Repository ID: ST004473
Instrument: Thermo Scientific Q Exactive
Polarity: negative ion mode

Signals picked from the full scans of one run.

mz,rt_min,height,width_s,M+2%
98.949,1.87,3.2e6,9,-
265.148,1.94,4.4e6,11,5
473.283,1.94,3.1e6,12,-
325.185,1.95,1.1e7,10,4
311.169,1.95,9.9e6,10,-
339.200,1.95,5.9e6,10,-
312.173,1.98,1.7e6,10,5
297.153,1.98,3.2e6,10,-
252.968,1.99,3.0e6,9,-
251.969,2.01,4.3e6,9,-
224.919,2.04,2.3e6,11,70
865.503,2.05,1.7e6,9,22
279.615,2.11,2.7e6,6,-
355.286,2.12,2.0e6,11,-
248.080,2.14,8.8e6,5,-
165.056,2.14,1.8e6,7,-
313.239,2.19,5.5e6,6,-
365.343,2.22,1.5e7,5,-
769.503,2.22,1.4e7,7,16
367.358,2.22,4.0e6,6,5
396.348,2.22,3.1e6,5,-
363.327,2.22,2.4e6,5,-
423.385,2.22,1.9e6,6,-
327.233,2.22,1.3e8,6,2
353.343,2.22,2.8e6,6,-
339.327,2.23,5.2e6,6,-
355.264,2.23,1.5e6,5,-
337.311,2.23,2.9e6,6,-
331.264,2.25,1.0e7,5,3
311.296,2.25,7.6e6,5,-
381.338,2.25,5.0e6,6,-
631.474,2.25,1.8e6,3,-
309.280,2.25,1.4e7,5,3
330.252,2.25,5.5e6,5,-
267.088,2.25,2.6e6,5,-
611.505,2.25,2.3e6,3,-
283.118,2.25,2.2e6,3,-
409.333,2.25,1.6e6,6,-
297.280,2.26,1.1e7,5,2
303.233,2.27,2.0e8,5,2
